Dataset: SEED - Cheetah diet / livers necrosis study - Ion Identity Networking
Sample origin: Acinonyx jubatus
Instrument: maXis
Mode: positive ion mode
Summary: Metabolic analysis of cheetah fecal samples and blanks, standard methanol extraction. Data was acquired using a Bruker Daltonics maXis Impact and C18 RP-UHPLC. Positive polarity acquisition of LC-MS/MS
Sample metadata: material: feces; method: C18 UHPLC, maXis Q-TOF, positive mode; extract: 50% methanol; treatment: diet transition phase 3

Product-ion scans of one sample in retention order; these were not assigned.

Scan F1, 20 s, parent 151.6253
110.0348: 1.00
136.0138: 0.65
82.0406: 0.11
81.0089: 0.09
108.0187: 0.08
109.0520: 0.05
137.0161: 0.04
135.0293: 0.04
83.0251: 0.04
128.0439: 0.03

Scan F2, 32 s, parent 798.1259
160.0754: 1.00
177.1015: 0.97
178.1046: 0.17
161.0783: 0.15
622.0283: 0.07
130.0648: 0.03
132.0811: 0.03
142.0675: 0.03
132.0456: 0.03
179.1106: 0.02

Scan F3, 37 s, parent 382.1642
202.0379: 1.00
184.0276: 0.99
220.0487: 0.34
283.0953: 0.20
156.0331: 0.10
84.9602: 0.09
203.0412: 0.08
185.0307: 0.07
174.0434: 0.06
138.0233: 0.05
301.1057: 0.04
221.0507: 0.03
192.0539: 0.02
284.0975: 0.02

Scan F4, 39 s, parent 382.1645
202.0381: 1.00
184.0277: 0.79
220.0475: 0.25
283.0955: 0.18
138.0214: 0.11
174.0421: 0.08
203.0424: 0.07
156.0322: 0.07
185.0312: 0.07
84.9602: 0.06
255.1038: 0.04
192.0523: 0.04
301.1069: 0.03
140.0704: 0.02

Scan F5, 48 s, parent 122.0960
105.0696: 1.00
103.0541: 0.73
77.0389: 0.47
79.0545: 0.46
105.0452: 0.23
95.0492: 0.23
106.0729: 0.07
104.0578: 0.07
78.0427: 0.05
96.0517: 0.03
106.0480: 0.02
80.0588: 0.02

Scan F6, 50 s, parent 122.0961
105.0698: 1.00
103.0540: 0.76
77.0390: 0.49
79.0550: 0.27
95.0499: 0.21
105.0452: 0.19
106.0730: 0.08
104.0586: 0.07
80.0579: 0.04
78.0431: 0.02

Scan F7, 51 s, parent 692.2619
125.0592: 1.00
203.0907: 0.78
635.2118: 0.21
679.1950: 0.11
83.0493: 0.10
622.0374: 0.09
143.0725: 0.09
185.0797: 0.08
204.0940: 0.06
111.0431: 0.06
126.0614: 0.06
115.0419: 0.05
163.0613: 0.04

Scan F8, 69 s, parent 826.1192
622.0276: 1.00
188.0703: 0.44
205.0958: 0.16
623.0328: 0.13
189.0713: 0.05
146.0606: 0.03
249.0588: 0.03
624.0355: 0.02
206.0997: 0.02

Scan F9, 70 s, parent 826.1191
622.0286: 1.00
188.0698: 0.42
623.0298: 0.18
205.0960: 0.11
249.0618: 0.04
540.0044: 0.03
624.0313: 0.03
189.0732: 0.03
146.0616: 0.02

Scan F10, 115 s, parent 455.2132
223.0708: 1.00
195.0774: 0.58
116.0701: 0.13
294.1411: 0.12
224.0752: 0.11
232.1419: 0.08
322.1430: 0.07
196.0781: 0.06
295.1475: 0.05
179.0808: 0.05
167.0879: 0.05

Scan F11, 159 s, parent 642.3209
171.1484: 1.00
199.1425: 0.60
486.2310: 0.34
175.1190: 0.23
486.7311: 0.18
72.0806: 0.18
543.2511: 0.15
402.2486: 0.14
293.0782: 0.12
313.1835: 0.12
543.7530: 0.10
172.1535: 0.09
70.0675: 0.09
531.2972: 0.09

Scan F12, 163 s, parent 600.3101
157.1327: 1.00
242.1492: 0.42
185.1277: 0.41
86.0965: 0.39
143.1167: 0.33
531.2649: 0.24
175.1189: 0.16
171.1110: 0.11
327.2362: 0.11
158.1358: 0.09
286.1499: 0.08
158.0923: 0.08
285.1544: 0.08
315.1295: 0.07

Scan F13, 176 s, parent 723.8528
235.1434: 1.00
263.1390: 0.85
136.0750: 0.68
486.2312: 0.33
236.1461: 0.16
486.7327: 0.16
362.2064: 0.15
264.1422: 0.15
214.1179: 0.12
175.1188: 0.11
169.0958: 0.10
723.8571: 0.09
543.2480: 0.09
526.2234: 0.07

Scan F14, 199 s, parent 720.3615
136.0750: 1.00
249.1594: 0.95
277.1533: 0.44
147.1125: 0.17
260.1947: 0.14
250.1633: 0.13
86.0966: 0.13
720.3563: 0.13
129.1023: 0.11
137.0795: 0.11
505.2420: 0.11
664.3640: 0.10
536.3055: 0.09
407.2610: 0.09

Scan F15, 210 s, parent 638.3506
199.1799: 1.00
86.0968: 0.80
227.1754: 0.63
129.1019: 0.45
444.2477: 0.28
313.1497: 0.27
212.1027: 0.23
216.1349: 0.23
249.1221: 0.23
243.1319: 0.23
356.2161: 0.21
231.1126: 0.20
120.0798: 0.20
215.1395: 0.19

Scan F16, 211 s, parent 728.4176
544.2969: 1.00
314.1344: 0.51
413.2028: 0.50
545.3020: 0.26
296.1256: 0.20
385.2064: 0.18
315.1397: 0.14
157.1336: 0.14
728.4136: 0.11
414.2078: 0.11
597.3209: 0.11
185.0944: 0.10
229.1159: 0.09
726.3396: 0.09

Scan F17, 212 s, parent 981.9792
272.1705: 1.00
201.1232: 0.79
981.9786: 0.77
173.1272: 0.70
616.3038: 0.62
373.2191: 0.57
501.2805: 0.38
729.3840: 0.31
617.3085: 0.28
530.2807: 0.26
429.2326: 0.26
973.4703: 0.23
502.2851: 0.22
971.4986: 0.18

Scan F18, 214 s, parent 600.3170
181.0490: 1.00
187.1444: 0.69
230.0745: 0.49
228.1353: 0.30
430.2262: 0.27
531.2757: 0.22
167.0702: 0.22
329.1450: 0.20
182.0509: 0.16
341.2197: 0.13
216.0993: 0.13
215.1384: 0.12
229.1183: 0.11
209.0813: 0.10

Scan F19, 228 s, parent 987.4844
272.1709: 1.00
201.1232: 0.85
987.4890: 0.82
173.1275: 0.70
531.2732: 0.50
646.2991: 0.43
403.2162: 0.40
314.2054: 0.30
429.2378: 0.27
530.2852: 0.25
731.3556: 0.23
404.2132: 0.21
979.4799: 0.19
86.0975: 0.18

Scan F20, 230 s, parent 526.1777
503.1616: 1.00
485.1505: 0.49
504.1656: 0.20
486.1536: 0.10
405.1985: 0.10
387.1854: 0.09
505.1659: 0.09
369.1747: 0.07
423.2057: 0.06
487.1479: 0.05
521.1717: 0.05
196.9417: 0.03
406.2009: 0.03
351.1635: 0.03

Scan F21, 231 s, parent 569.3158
503.1620: 1.00
485.1546: 0.49
504.1640: 0.21
200.1404: 0.13
486.1578: 0.12
187.1089: 0.09
110.0710: 0.08
521.1744: 0.06
243.1097: 0.06
86.0975: 0.06
505.1591: 0.05
297.1188: 0.05
423.2068: 0.04
314.1442: 0.04

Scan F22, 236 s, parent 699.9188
284.1609: 1.00
456.2937: 0.67
670.4268: 0.46
86.0959: 0.39
302.1716: 0.28
439.2689: 0.28
173.1280: 0.23
187.1431: 0.22
315.1664: 0.21
201.1214: 0.21
183.1127: 0.21
175.1194: 0.18
215.1372: 0.18
671.4323: 0.18

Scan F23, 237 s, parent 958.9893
430.2284: 1.00
431.2304: 0.19
313.1527: 0.17
229.1187: 0.14
333.1768: 0.13
216.0955: 0.12
413.2026: 0.11
412.2182: 0.10
228.1358: 0.10
375.2047: 0.09
295.1419: 0.09
246.1442: 0.08
543.3087: 0.07
432.2359: 0.06

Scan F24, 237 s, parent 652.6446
277.1178: 1.00
360.1549: 0.62
249.1220: 0.62
378.1652: 0.61
187.1436: 0.55
120.0808: 0.44
215.1378: 0.33
473.2399: 0.18
279.1708: 0.16
445.2442: 0.14
166.0858: 0.11
213.0873: 0.10
491.2497: 0.10
334.1390: 0.09

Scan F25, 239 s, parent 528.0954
277.0464: 1.00
274.0375: 0.73
283.0435: 0.58
255.0642: 0.32
329.0323: 0.15
278.0497: 0.11
311.0228: 0.08
293.0120: 0.06
256.0685: 0.06
275.0412: 0.06
284.0461: 0.04
292.0480: 0.03
295.0579: 0.03
330.0376: 0.03

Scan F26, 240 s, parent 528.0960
277.0465: 1.00
274.0386: 0.22
283.0428: 0.14
278.0493: 0.13
329.0352: 0.08
255.0649: 0.07
248.0981: 0.04
266.1052: 0.04
275.0441: 0.04
293.0114: 0.03
295.0580: 0.03
230.0835: 0.03
311.0221: 0.03
256.0681: 0.02

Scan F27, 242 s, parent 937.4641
841.4165: 1.00
842.4210: 0.42
229.0921: 0.25
843.4215: 0.12
937.4642: 0.10
343.1360: 0.10
934.4428: 0.06
744.3641: 0.06
844.4277: 0.05
917.4240: 0.05
332.1642: 0.05
935.4413: 0.04
570.2320: 0.04
691.3882: 0.04

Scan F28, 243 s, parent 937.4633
841.4211: 1.00
842.4245: 0.54
229.0930: 0.20
843.4291: 0.20
343.1373: 0.12
934.4454: 0.12
212.0658: 0.11
314.1517: 0.10
173.0930: 0.09
691.3837: 0.08
639.2479: 0.07
933.5263: 0.07
918.4197: 0.07
937.4716: 0.06

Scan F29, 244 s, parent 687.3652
341.2188: 1.00
229.0946: 0.29
244.1652: 0.29
342.2196: 0.22
212.0657: 0.18
326.1116: 0.10
184.0754: 0.09
343.1351: 0.09
195.0385: 0.08
479.2273: 0.07
332.1591: 0.07
314.1487: 0.07
343.2222: 0.06
301.0701: 0.06

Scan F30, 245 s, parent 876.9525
279.1334: 1.00
629.3295: 0.65
351.2039: 0.46
323.2088: 0.24
630.3367: 0.24
280.1353: 0.19
252.1340: 0.12
352.2049: 0.09
700.2670: 0.08
800.3511: 0.08
799.3430: 0.07
631.3359: 0.06
464.2825: 0.05
528.2167: 0.05

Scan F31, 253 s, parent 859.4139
685.3140: 1.00
686.3170: 0.38
588.2634: 0.11
234.1057: 0.09
687.3209: 0.08
229.0936: 0.08
147.0754: 0.07
343.1339: 0.07
226.1169: 0.06
452.2131: 0.06
323.1731: 0.05
355.1636: 0.05
302.1494: 0.04
539.2449: 0.04

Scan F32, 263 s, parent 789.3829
277.1176: 1.00
346.1387: 0.92
120.0806: 0.75
364.1487: 0.61
279.1700: 0.59
249.1258: 0.35
493.2110: 0.35
235.1073: 0.34
511.2204: 0.27
789.3843: 0.27
207.1126: 0.26
465.2090: 0.21
347.1434: 0.21
295.1429: 0.20

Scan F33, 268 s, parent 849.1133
579.0592: 1.00
271.0593: 0.92
597.0698: 0.69
363.0382: 0.48
345.0287: 0.36
580.0633: 0.33
327.0162: 0.25
598.0738: 0.25
309.0057: 0.20
272.0636: 0.18
581.0654: 0.09
364.0393: 0.07
444.0315: 0.06
346.0306: 0.05

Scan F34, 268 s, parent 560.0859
271.0593: 1.00
293.0414: 0.45
363.0381: 0.21
345.0273: 0.19
309.0082: 0.18
327.0178: 0.13
272.0634: 0.13
364.0414: 0.05
294.0437: 0.05
346.0323: 0.03
310.0110: 0.03
311.0514: 0.03
273.0659: 0.03

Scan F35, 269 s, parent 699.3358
429.2608: 1.00
430.2635: 0.26
120.0801: 0.25
292.1292: 0.09
374.1804: 0.09
187.1460: 0.06
110.0715: 0.06
271.0559: 0.06
375.1642: 0.06
393.1799: 0.05
209.1028: 0.05
249.1249: 0.05
431.2642: 0.05
267.1077: 0.04

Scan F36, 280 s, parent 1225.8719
373.2738: 1.00
355.2632: 0.89
374.2770: 0.22
391.2839: 0.22
356.2660: 0.19
817.5827: 0.06
392.2869: 0.05
375.2811: 0.04
799.5707: 0.04
818.5837: 0.04
337.2505: 0.03
357.2716: 0.02
800.5724: 0.02

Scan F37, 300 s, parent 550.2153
527.1971: 1.00
447.2432: 0.89
509.1872: 0.41
411.2194: 0.33
545.2075: 0.31
429.2313: 0.31
528.2018: 0.30
448.2469: 0.20
510.1911: 0.15
430.2384: 0.12
412.2228: 0.11
546.2106: 0.11
529.1992: 0.08
511.1818: 0.05

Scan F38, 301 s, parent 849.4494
357.2789: 1.00
358.2808: 0.30
163.0598: 0.16
375.2876: 0.11
339.2651: 0.09
133.0490: 0.06
145.0491: 0.06
373.2733: 0.05
295.0984: 0.04
97.0262: 0.03
359.2855: 0.03
555.3560: 0.03
393.3032: 0.03
355.2656: 0.03

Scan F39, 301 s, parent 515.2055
395.2574: 1.00
142.9376: 0.48
396.2583: 0.32
435.2527: 0.20
417.2377: 0.15
197.1398: 0.08
241.1241: 0.07
515.2094: 0.06
145.1028: 0.06
397.2623: 0.06
170.0928: 0.05
156.0468: 0.05
135.1161: 0.05
399.1926: 0.05

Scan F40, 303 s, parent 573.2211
448.1391: 1.00
449.1412: 0.30
166.0848: 0.21
283.0600: 0.20
164.9197: 0.07
450.1422: 0.06
413.2323: 0.05
180.1015: 0.05
511.1955: 0.05
284.0548: 0.05
448.2438: 0.04
167.0878: 0.04
529.2189: 0.03
291.1702: 0.03

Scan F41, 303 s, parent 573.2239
448.1388: 1.00
449.1446: 0.26
166.0857: 0.22
283.0604: 0.19
450.1475: 0.06
284.0606: 0.03
430.1279: 0.03
456.3466: 0.03
180.1017: 0.03
167.0893: 0.03
211.1437: 0.02
164.9226: 0.02

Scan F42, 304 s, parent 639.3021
301.1550: 1.00
302.1595: 0.16
431.1795: 0.16
639.2994: 0.07
413.1728: 0.06
429.1674: 0.04
621.2971: 0.04
603.2753: 0.04
503.2646: 0.03
581.3176: 0.03
355.2653: 0.03
368.1685: 0.03
432.1803: 0.03
182.0854: 0.02

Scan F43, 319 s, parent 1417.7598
357.2790: 1.00
358.2821: 0.26
375.2894: 0.24
767.5842: 0.09
865.5527: 0.06
376.2936: 0.06
847.5394: 0.05
339.2678: 0.05
359.2861: 0.04
749.5731: 0.04
768.5850: 0.03
866.5535: 0.03
848.5422: 0.03
473.2579: 0.02

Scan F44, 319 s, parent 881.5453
355.2631: 1.00
373.2748: 0.82
357.2788: 0.53
356.2668: 0.31
374.2760: 0.22
358.2841: 0.16
375.2874: 0.05
391.2835: 0.05
245.1524: 0.04
339.2690: 0.04
337.2533: 0.03
801.5849: 0.02

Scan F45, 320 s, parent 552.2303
511.2057: 1.00
413.2370: 0.79
529.2157: 0.77
395.2268: 0.73
493.1930: 0.66
512.2073: 0.28
431.2462: 0.27
414.2405: 0.25
530.2188: 0.20
494.1989: 0.20
396.2290: 0.19
547.2249: 0.18
357.2787: 0.15
531.2128: 0.09

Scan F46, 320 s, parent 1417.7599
357.2788: 1.00
375.2896: 0.25
358.2828: 0.24
376.2924: 0.08
441.3760: 0.06
767.5826: 0.06
865.5469: 0.06
768.5845: 0.05
749.5734: 0.04
397.2743: 0.04
423.3648: 0.03
339.2650: 0.03
847.5350: 0.03
442.3777: 0.03

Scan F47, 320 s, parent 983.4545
397.2721: 1.00
885.4885: 1.00
886.4908: 0.55
529.2147: 0.41
398.2740: 0.21
887.4880: 0.20
511.2029: 0.19
357.2770: 0.18
547.2239: 0.15
787.5290: 0.12
530.2126: 0.10
517.2266: 0.09
788.5170: 0.08
512.2090: 0.07

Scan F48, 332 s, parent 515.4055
465.2528: 1.00
447.2408: 0.39
429.2318: 0.35
466.2530: 0.30
515.4046: 0.27
449.2580: 0.25
431.2475: 0.25
467.2657: 0.17
448.2416: 0.14
157.0498: 0.14
413.2352: 0.14
430.2380: 0.10
413.2615: 0.10
85.0302: 0.10

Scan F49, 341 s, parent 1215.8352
823.5410: 1.00
824.5445: 0.52
825.5484: 0.14
805.5319: 0.03
826.5482: 0.03
1215.8402: 0.02

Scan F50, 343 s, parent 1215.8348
823.5388: 1.00
821.5245: 0.87
824.5440: 0.49
822.5286: 0.48
825.5451: 0.14
819.5054: 0.11
820.5117: 0.10
826.5467: 0.03
827.5347: 0.03
435.2468: 0.02
805.5306: 0.02

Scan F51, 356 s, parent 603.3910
577.3417: 1.00
578.3478: 0.47
559.3348: 0.38
595.3561: 0.37
165.0900: 0.27
579.3469: 0.16
427.3597: 0.14
596.3547: 0.12
560.3336: 0.11
581.3327: 0.07
561.3419: 0.07
151.0767: 0.06
585.3332: 0.05
601.3624: 0.05

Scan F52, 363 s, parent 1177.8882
357.2790: 1.00
358.2821: 0.45
375.2892: 0.31
785.5935: 0.24
786.5968: 0.13
339.2682: 0.11
376.2927: 0.08
359.2852: 0.06
767.5830: 0.05
787.6000: 0.04
393.2997: 0.04
768.5863: 0.03
340.2715: 0.03

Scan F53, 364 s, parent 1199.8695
415.2819: 1.00
416.2856: 0.26
807.5748: 0.19
433.2924: 0.13
808.5781: 0.10
417.2888: 0.04
434.2962: 0.03
809.5812: 0.03
357.2786: 0.02

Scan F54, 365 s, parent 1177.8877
357.2790: 1.00
358.2822: 0.33
375.2893: 0.22
785.5935: 0.17
786.5969: 0.09
339.2682: 0.08
376.2928: 0.06
359.2854: 0.04
767.5836: 0.03
393.2997: 0.02
787.6001: 0.02

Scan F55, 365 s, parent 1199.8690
415.2820: 1.00
416.2856: 0.26
807.5753: 0.17
433.2923: 0.13
413.2658: 0.11
808.5783: 0.09
417.2883: 0.04
434.2962: 0.04
414.2693: 0.03
809.5822: 0.03
357.2795: 0.02

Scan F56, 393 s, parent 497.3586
184.0724: 1.00
497.3598: 0.17
104.1074: 0.17
313.2723: 0.08
478.3298: 0.05
185.0751: 0.04
125.0005: 0.04
86.0976: 0.03
147.1200: 0.02
258.1089: 0.02

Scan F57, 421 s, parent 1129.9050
359.2948: 1.00
360.2987: 0.26
341.2852: 0.15
323.2732: 0.04
263.1998: 0.04
361.3004: 0.04
342.2872: 0.03
177.1622: 0.03
249.1863: 0.03
209.1538: 0.03
169.1219: 0.03
163.1482: 0.02
195.1379: 0.02
245.2254: 0.02

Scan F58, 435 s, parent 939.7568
639.4891: 1.00
640.4918: 0.47
357.2333: 0.36
375.2424: 0.20
339.2199: 0.18
345.2375: 0.14
641.4907: 0.12
358.2339: 0.06
376.2447: 0.06
340.2266: 0.04
323.2578: 0.03
642.4965: 0.02

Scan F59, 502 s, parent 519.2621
519.2609: 1.00
363.1713: 0.17
307.1052: 0.06
517.3585: 0.05
251.0511: 0.05
364.1783: 0.04
308.1129: 0.04
419.2410: 0.04
365.1786: 0.03

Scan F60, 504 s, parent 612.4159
612.4146: 1.00
283.2614: 0.08
531.2175: 0.06
284.2688: 0.06
610.5709: 0.05
533.2197: 0.05
311.2950: 0.05
475.1571: 0.05

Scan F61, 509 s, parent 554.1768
355.0703: 1.00
223.0635: 0.85
551.6306: 0.78
285.0094: 0.53
225.0428: 0.46
299.0619: 0.39
281.0535: 0.27
356.0695: 0.27
266.9993: 0.22
550.6277: 0.22
224.0661: 0.20
552.6354: 0.18
311.2931: 0.17
300.0630: 0.16

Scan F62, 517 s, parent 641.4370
641.4384: 1.00
283.2638: 0.35
311.2957: 0.23
638.6102: 0.19
284.2650: 0.18
312.2997: 0.09
391.3079: 0.09
137.0102: 0.07
184.8909: 0.06
284.8134: 0.05
561.3882: 0.05

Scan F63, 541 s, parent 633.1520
633.1518: 1.00
357.0683: 0.14
356.0706: 0.09
355.0693: 0.08
223.0639: 0.07
287.0090: 0.06
285.0100: 0.06
225.0631: 0.05
301.0575: 0.04
286.0115: 0.04
299.0610: 0.04
358.0711: 0.04
373.0978: 0.03
281.0512: 0.03

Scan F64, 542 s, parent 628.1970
355.0704: 1.00
223.0638: 0.58
299.0614: 0.42
356.0710: 0.33
285.0078: 0.32
225.0422: 0.23
357.0673: 0.23
371.1006: 0.19
359.0277: 0.19
281.0525: 0.18
266.9984: 0.17
341.0195: 0.12
224.0642: 0.12
300.0632: 0.11

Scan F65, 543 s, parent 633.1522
633.1511: 1.00
357.0655: 0.11
355.0689: 0.08
301.0604: 0.07
358.0668: 0.06
356.0717: 0.06
283.2637: 0.06
299.0586: 0.06
225.0450: 0.06
268.9958: 0.05
361.0270: 0.05
223.0606: 0.05
373.1028: 0.04
285.0119: 0.04

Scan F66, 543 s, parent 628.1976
355.0703: 1.00
223.0641: 0.54
356.0721: 0.43
299.0609: 0.39
285.0095: 0.31
281.0506: 0.24
225.0429: 0.23
357.0661: 0.22
359.0290: 0.20
371.1026: 0.19
267.0013: 0.17
149.0442: 0.15
300.0656: 0.14
224.0678: 0.13

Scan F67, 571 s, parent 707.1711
707.1698: 1.00
357.0708: 0.12
356.0729: 0.07
355.0696: 0.06
299.0632: 0.04
223.0635: 0.03
359.0278: 0.03
361.0302: 0.03
285.0104: 0.03
358.0687: 0.03
360.0289: 0.03
431.0858: 0.03
301.0613: 0.03
371.1043: 0.02

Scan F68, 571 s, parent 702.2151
355.0704: 1.00
356.0701: 0.45
223.0632: 0.44
299.0629: 0.44
359.0282: 0.33
285.0101: 0.30
281.0507: 0.29
429.0879: 0.25
371.0997: 0.24
341.0184: 0.20
357.0683: 0.20
225.0446: 0.17
266.9990: 0.15
360.0283: 0.15

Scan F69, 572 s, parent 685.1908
355.0709: 1.00
359.0284: 0.73
223.0632: 0.53
285.0102: 0.38
341.0193: 0.37
356.0727: 0.35
429.0891: 0.35
371.1009: 0.29
225.0459: 0.24
342.0176: 0.21
299.0628: 0.20
360.0230: 0.18
357.0696: 0.16
286.0134: 0.16

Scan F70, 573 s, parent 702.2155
355.0708: 1.00
223.0634: 0.43
359.0283: 0.36
299.0616: 0.36
356.0702: 0.28
285.0089: 0.26
371.1005: 0.24
429.0904: 0.23
357.0680: 0.22
341.0174: 0.18
225.0421: 0.17
281.0545: 0.13
266.9985: 0.13
167.0567: 0.11

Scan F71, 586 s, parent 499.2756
499.2730: 1.00
497.3816: 0.09

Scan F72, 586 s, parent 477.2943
253.0417: 1.00
309.1054: 0.63
365.1690: 0.37
147.1161: 0.19
254.0441: 0.15
366.1711: 0.11
310.1064: 0.08
327.1176: 0.07
307.1103: 0.06
91.0531: 0.06
474.3493: 0.04
271.0526: 0.04
421.2380: 0.03
252.9909: 0.03

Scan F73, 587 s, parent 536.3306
365.1682: 1.00
282.2791: 0.82
309.1059: 0.58
253.0420: 0.47
499.2756: 0.34
283.2823: 0.18
310.1087: 0.17
421.2313: 0.17
299.3058: 0.14
366.1721: 0.13
281.2955: 0.11
422.2339: 0.07
327.1115: 0.06
383.1762: 0.05

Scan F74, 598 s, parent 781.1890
781.1899: 1.00
357.0673: 0.18
355.0697: 0.17
356.0719: 0.11
361.0266: 0.07
223.0636: 0.06
358.0659: 0.06
299.0654: 0.06
431.0874: 0.05
371.1004: 0.05
359.0303: 0.05
373.1014: 0.05
360.0280: 0.05
300.0619: 0.05

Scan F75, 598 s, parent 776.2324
355.0697: 1.00
356.0724: 0.44
299.0624: 0.42
371.1007: 0.40
223.0633: 0.35
359.0280: 0.31
429.0880: 0.21
285.0093: 0.19
357.0682: 0.19
281.0515: 0.18
341.0191: 0.18
372.1012: 0.14
445.1205: 0.11
430.0862: 0.10

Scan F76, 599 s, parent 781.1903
781.1889: 1.00
355.0706: 0.16
357.0682: 0.15
356.0716: 0.14
299.0616: 0.10
373.0991: 0.05
223.0628: 0.05
300.0620: 0.05
359.0280: 0.05
371.1012: 0.05
285.0096: 0.04
360.0317: 0.04
430.0883: 0.04
361.0278: 0.04

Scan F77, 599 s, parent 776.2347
355.0699: 1.00
299.0626: 0.41
356.0710: 0.39
359.0294: 0.34
223.0639: 0.34
371.1023: 0.33
429.0892: 0.26
357.0695: 0.20
285.0109: 0.20
281.0524: 0.16
341.0204: 0.15
300.0640: 0.12
372.1026: 0.12
266.9994: 0.11

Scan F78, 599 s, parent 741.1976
299.0612: 1.00
281.0500: 0.44
359.0278: 0.44
149.0445: 0.42
239.0944: 0.31
415.0369: 0.29
341.0193: 0.27
167.0558: 0.24
300.0621: 0.24
221.0837: 0.18
225.0425: 0.16
147.0654: 0.16
355.0695: 0.15
429.0894: 0.15

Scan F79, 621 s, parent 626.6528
623.0303: 1.00
624.0347: 0.72
541.0099: 0.16
625.0292: 0.08
542.0085: 0.07
622.0285: 0.07
355.0698: 0.05
477.9951: 0.04
476.9932: 0.04
540.0081: 0.04
559.0245: 0.04
478.9923: 0.03
414.9631: 0.03
351.9660: 0.03

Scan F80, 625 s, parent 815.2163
355.0693: 1.00
299.0629: 0.38
239.0947: 0.33
356.0701: 0.33
221.0836: 0.26
281.0500: 0.26
359.0300: 0.21
357.0685: 0.19
415.0335: 0.17
285.0096: 0.16
149.0438: 0.14
300.0604: 0.12
73.0473: 0.12
416.0358: 0.10

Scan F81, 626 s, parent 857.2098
855.2090: 1.00
857.2076: 0.60
357.0665: 0.15
356.0706: 0.11
373.1008: 0.09
355.0721: 0.09
358.0668: 0.06
359.0679: 0.06
374.1025: 0.05
301.0584: 0.05
361.0270: 0.05
343.0157: 0.05
430.0908: 0.04
285.0098: 0.04

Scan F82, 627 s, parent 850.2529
355.0697: 1.00
371.1017: 0.38
356.0708: 0.35
299.0615: 0.30
359.0292: 0.29
223.0626: 0.24
429.0880: 0.22
357.0685: 0.20
341.0172: 0.16
372.1020: 0.15
281.0511: 0.14
285.0092: 0.14
445.1205: 0.13
360.0310: 0.10

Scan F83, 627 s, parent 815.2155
355.0706: 1.00
299.0623: 0.52
239.0954: 0.28
281.0507: 0.26
356.0709: 0.25
149.0449: 0.22
359.0286: 0.22
221.0852: 0.17
415.0355: 0.16
357.0663: 0.15
225.0446: 0.15
300.0646: 0.14
400.9870: 0.12
341.0150: 0.12

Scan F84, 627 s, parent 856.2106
856.2125: 1.00
357.0678: 0.40
355.0671: 0.32
356.0710: 0.20
358.0713: 0.20
359.0304: 0.16
361.0284: 0.16
371.1014: 0.16
190.9018: 0.14
372.1025: 0.14
299.0629: 0.13
373.0997: 0.13
431.0886: 0.13
301.0610: 0.13

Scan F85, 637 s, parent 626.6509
623.0316: 1.00
624.0355: 0.72
541.0059: 0.19
625.0392: 0.12
542.0071: 0.11
622.0253: 0.08
540.0123: 0.07
559.0173: 0.07
190.9045: 0.06
560.0239: 0.04
477.9943: 0.04
457.1910: 0.04
394.9774: 0.04
457.0012: 0.04

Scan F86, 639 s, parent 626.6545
623.0326: 1.00
624.0372: 0.64
541.0178: 0.14
559.0236: 0.08
190.9010: 0.08
625.0359: 0.07
478.9894: 0.07
542.0164: 0.06
622.0327: 0.05
355.0720: 0.05
477.9950: 0.04
540.0137: 0.04
413.9758: 0.04
456.9931: 0.04

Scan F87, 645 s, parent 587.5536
587.5493: 1.00
558.0161: 0.25
585.4588: 0.09
586.0462: 0.08
476.0028: 0.07
310.3080: 0.06

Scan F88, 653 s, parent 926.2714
355.0698: 1.00
371.1016: 0.42
429.0904: 0.38
356.0687: 0.31
359.0288: 0.30
299.0619: 0.25
372.1032: 0.21
445.1215: 0.17
357.0691: 0.17
223.0646: 0.16
431.0880: 0.14
430.0898: 0.13
341.0150: 0.13
281.0514: 0.12

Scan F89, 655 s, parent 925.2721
355.0697: 1.00
371.1011: 0.43
429.0888: 0.37
356.0711: 0.35
299.0611: 0.27
359.0295: 0.27
357.0676: 0.20
223.0635: 0.19
285.0107: 0.17
445.1219: 0.17
372.1013: 0.15
281.0491: 0.14
430.0879: 0.13
341.0184: 0.13

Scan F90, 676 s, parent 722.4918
685.4379: 1.00
686.4423: 0.26
551.3295: 0.15
495.2709: 0.10
607.3925: 0.09
663.4521: 0.09
552.3362: 0.06
664.4595: 0.04
608.4052: 0.04
496.2734: 0.04
439.1996: 0.03
687.4517: 0.02

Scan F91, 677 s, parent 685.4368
685.4374: 1.00
